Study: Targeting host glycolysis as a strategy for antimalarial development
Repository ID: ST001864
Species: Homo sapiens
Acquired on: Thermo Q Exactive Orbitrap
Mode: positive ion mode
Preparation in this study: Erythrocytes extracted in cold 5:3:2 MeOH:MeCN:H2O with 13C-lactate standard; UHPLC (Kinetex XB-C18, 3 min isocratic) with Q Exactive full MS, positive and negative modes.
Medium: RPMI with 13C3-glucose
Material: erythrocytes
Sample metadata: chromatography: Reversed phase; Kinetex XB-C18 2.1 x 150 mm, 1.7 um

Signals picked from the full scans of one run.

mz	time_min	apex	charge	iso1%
217.970	1.43	4.0e5	-	-
219.048	1.43	3.6e5	-	-
79.022	1.45	3.3e9	-	-
113.108	1.45	2.7e6	-	-
88.077	1.45	1.2e6	-	-
117.103	1.45	7.1e5	-	-
85.077	1.45	6.2e5	-	-
76.040	1.45	6.1e5	-	-
168.962	1.45	5.0e5	-	-
176.969	1.45	3.0e5	-	-
273.963	1.46	4.9e6	1	3
245.968	1.46	2.5e6	-	-
167.954	1.46	6.4e5	-	-
185.965	1.46	6.3e5	-	-
247.963	1.46	4.1e5	-	-
271.967	1.46	3.5e5	-	-
154.993	1.47	7.8e5	-	-
264.968	1.47	5.8e5	-	-
217.014	1.47	4.3e5	-	-
257.978	1.47	3.1e5	-	-
79.003	1.48	8.6e5	-	-
81.018	1.49	1.5e8	-	-
176.510	1.49	3.0e5	-	-
259.958	1.50	3.0e5	-	-
274.975	1.50	2.9e5	-	-
191.049	1.51	3.6e5	-	-
299.962	1.52	3.0e5	-	-
79.022	1.54	3.0e9	-	-
123.056	1.54	4.0e7	1	6
150.058	1.54	5.9e6	-	-
133.032	1.54	1.3e6	-	-
241.154	1.54	6.5e5	-	-
76.040	1.54	5.2e5	-	-
81.018	1.55	1.1e8	-	-
223.944	1.56	1.9e6	-	-
107.000	1.56	1.3e6	-	-
303.953	1.56	3.3e5	-	-
301.957	1.57	2.9e6	-	-
79.032	1.57	1.8e6	-	-
162.974	1.57	1.3e6	-	-
79.032	1.57	1.2e6	-	-
127.513	1.57	5.0e5	-	-
79.054	1.57	3.2e5	-	-
195.949	1.58	2.8e6	-	-
116.006	1.58	8.9e5	-	-
349.054	1.58	4.7e5	-	-
79.045	1.58	3.9e5	-	-
137.046	1.58	3.8e5	-	-
78.988	1.58	3.6e5	-	-
338.102	1.59	3.0e6	1	12
188.071	1.59	4.8e5	-	-
81.020	1.61	9.3e5	-	-
118.508	1.61	6.9e5	-	-
79.030	1.63	1.8e6	-	-
76.040	1.64	5.2e5	-	-
81.018	1.65	1.1e8	-	-
79.041	1.65	7.2e5	-	-
93.038	1.65	6.9e5	-	-
136.076	1.66	1.2e6	-	-
165.055	1.66	8.1e5	-	-
354.096	1.66	3.8e5	-	-
204.000	1.66	3.7e5	-	-
100.076	1.67	6.0e6	-	-
182.081	1.67	2.7e6	1	10
330.073	1.67	1.5e6	-	-
123.044	1.67	5.3e5	-	-
147.044	1.67	2.8e5	-	-
87.101	1.68	6.5e5	-	-
76.022	1.68	5.5e5	-	-
346.038	1.68	4.9e5	-	-
308.091	1.70	2.1e8	1	11
615.175	1.70	4.9e6	1	24
290.134	1.70	3.9e6	1	12
179.048	1.70	3.1e6	1	7
233.059	1.70	1.6e6	1	6
76.023	1.70	5.3e5	-	-
324.402	1.70	5.3e5	-	-
291.065	1.70	5.2e5	-	-
668.085	1.70	4.6e5	1	57
77.022	1.70	4.5e5	-	-
245.059	1.70	4.2e5	-	-
340.081	1.70	3.7e5	-	-
142.032	1.70	3.1e5	-	-
79.022	1.71	2.2e9	-	-
132.102	1.71	3.3e7	1	7
86.097	1.71	1.2e7	-	-
233.982	1.71	8.0e5	-	-
439.017	1.71	7.5e5	-	-
81.015	1.71	6.7e5	-	-
162.022	1.71	6.3e5	-	-
267.969	1.71	4.8e5	-	-
311.996	1.71	4.7e5	-	-
546.190	1.71	4.6e5	-	-
210.116	1.71	4.5e5	-	-
424.052	1.71	3.8e5	-	-
451.034	1.71	3.2e5	-	-
211.962	1.71	2.9e5	-	-
100.076	1.72	6.5e6	-	-
91.022	1.72	7.4e5	-	-
346.047	1.72	6.0e5	-	-
221.973	1.72	3.0e5	-	-
149.023	1.73	6.0e6	-	-
279.159	1.73	2.7e6	1	20
320.091	1.74	6.7e6	1	11
205.086	1.74	5.4e5	-	-
191.048	1.74	5.3e5	-	-
113.964	1.75	2.0e6	-	-
258.279	1.75	6.3e5	-	-
98.512	1.75	3.3e5	-	-
79.022	1.76	1.8e9	-	-
81.018	1.76	8.6e7	-	-
114.092	1.76	2.3e6	-	-
79.502	1.76	2.8e5	-	-
219.973	1.78	4.0e5	-	-
348.070	1.79	1.2e6	-	-
81.018	1.81	6.5e7	-	-
70.013	1.81	7.5e5	-	-
79.022	1.82	1.3e9	-	-
109.020	1.83	8.0e5	-	-
100.015	1.83	6.0e5	-	-
88.507	1.84	9.2e5	-	-
108.001	1.84	3.3e5	-	-
81.026	1.86	3.0e6	-	-
113.964	1.87	2.4e6	-	-
79.030	1.87	1.3e6	-	-
196.957	1.87	4.7e5	-	-
97.512	1.88	1.2e6	-	-
251.070	1.88	8.6e5	1	6
98.513	1.88	6.8e5	-	-
146.007	1.88	2.9e5	-	-
79.014	1.90	1.1e6	-	-
81.018	1.92	6.6e7	-	-
79.030	1.93	9.6e5	-	-
113.964	1.94	2.2e6	-	-
74.061	1.95	1.0e7	-	-
79.019	1.95	7.0e6	-	-
128.951	1.95	1.5e6	-	-
113.964	1.97	2.6e6	-	-
81.018	1.98	5.3e7	-	-
132.102	1.98	5.6e6	-	-
85.077	1.98	6.4e5	-	-
79.022	1.99	1.2e9	-	-
98.513	1.99	6.8e5	-	-
81.521	1.99	5.9e5	-	-
139.988	1.99	5.8e5	-	-
110.020	1.99	3.3e5	-	-
108.001	1.99	3.2e5	-	-
113.964	2.00	2.7e6	1	3
113.108	2.00	2.7e6	-	-
114.092	2.00	2.3e6	-	-
182.985	2.00	8.4e5	-	-
154.990	2.00	7.4e5	-	-
171.993	2.00	4.9e5	-	-
111.021	2.00	4.8e5	-	-
158.961	2.02	2.6e6	-	-
128.951	2.02	1.5e6	-	-
274.092	2.02	1.0e6	-	-
159.969	2.02	7.7e5	-	-
172.977	2.02	3.4e5	-	-
79.022	2.05	8.4e8	-	-
89.508	2.06	3.8e5	-	-
141.959	2.07	1.7e6	-	-
98.513	2.07	6.4e5	-	-
80.021	2.08	7.5e6	-	-
149.023	2.08	5.1e6	-	-
81.026	2.08	2.2e6	-	-
79.022	2.09	9.1e8	-	-
157.035	2.09	9.3e6	-	-
110.021	2.09	3.5e5	-	-
130.050	2.12	3.0e6	-	-
114.092	2.13	2.3e6	-	-
128.951	2.14	1.6e6	-	-
101.004	2.14	1.5e6	-	-
100.015	2.14	4.5e5	-	-
79.022	2.15	8.7e8	-	-
97.992	2.17	3.2e5	-	-
113.108	2.18	2.8e6	-	-
128.951	2.18	1.5e6	-	-
98.513	2.19	6.3e5	-	-
81.018	2.20	3.6e7	-	-
110.021	2.20	3.1e5	-	-
79.022	2.21	5.4e8	-	-
70.014	2.23	9.3e5	-	-
98.513	2.24	6.9e5	-	-
169.977	2.24	4.0e5	-	-
81.018	2.25	2.5e7	-	-
81.018	2.27	2.5e7	-	-
128.951	2.27	1.5e6	-	-
79.014	2.28	4.0e5	-	-
79.022	2.31	4.7e8	-	-
81.018	2.34	2.2e7	-	-
74.061	2.35	9.7e6	-	-
107.951	2.35	3.8e5	-	-
98.513	2.36	5.9e5	-	-
186.981	2.36	2.9e5	-	-
176.972	2.37	6.3e5	-	-
99.513	2.40	1.0e6	-	-
158.961	2.41	3.2e6	-	-
90.527	2.41	1.5e6	-	-
186.956	2.41	1.0e6	-	-
100.511	2.41	4.7e5	-	-
167.013	2.41	3.6e5	-	-
307.083	2.45	8.0e6	2	23
308.081	2.45	6.7e5	2	25
113.964	2.46	2.6e6	-	-
128.951	2.46	1.8e6	-	-
148.977	2.46	9.8e5	-	-
613.160	2.46	6.4e5	1	22
135.945	2.46	5.6e5	-	-
116.972	2.46	5.6e5	-	-
146.961	2.46	5.3e5	-	-
84.960	2.46	4.8e5	-	-
301.141	2.46	3.8e5	-	-
125.961	2.46	3.3e5	-	-
140.951	2.46	2.9e5	-	-
79.022	2.47	3.8e8	-	-
81.018	2.47	1.9e7	-	-
130.967	2.47	1.0e6	-	-
139.982	2.47	4.0e5	-	-
98.513	2.51	7.0e5	-	-
184.986	2.54	7.8e5	-	-
115.964	2.54	5.2e5	-	-
143.959	2.54	4.3e5	-	-
161.970	2.54	4.2e5	-	-
163.940	2.54	2.8e5	-	-
79.022	2.55	3.3e8	-	-
81.018	2.56	1.6e7	-	-
79.022	2.60	3.2e8	-	-
88.024	2.60	3.2e5	-	-
102.034	2.64	6.5e5	-	-
199.988	2.64	4.1e5	-	-
238.928	2.66	6.8e5	-	-
79.022	2.67	2.9e8	-	-
74.061	2.67	1.1e7	-	-
172.952	2.67	5.7e5	-	-
213.941	2.67	3.3e5	-	-
211.941	2.67	2.9e5	-	-
81.018	2.68	1.2e7	-	-
210.933	2.70	6.3e5	-	-
218.984	2.70	2.9e5	-	-
193.930	2.71	6.6e5	-	-
154.942	2.71	6.0e5	-	-
215.912	2.71	3.9e5	-	-
195.968	2.72	5.8e5	-	-
177.958	2.72	4.9e5	-	-
236.957	2.73	2.9e5	-	-
100.076	2.74	9.8e6	-	-
79.022	2.75	2.5e8	-	-
79.022	2.79	2.4e8	-	-
100.076	2.86	1.2e7	-	-
74.061	2.86	1.1e7	-	-
79.022	2.89	2.3e8	-	-
79.022	2.95	2.2e8	-	-
100.076	2.95	1.5e7	-	-
74.061	2.95	1.2e7	-	-
81.018	2.95	1.1e7	-	-
81.018	2.98	8.7e6	-	-
74.061	2.99	1.3e7	-	-
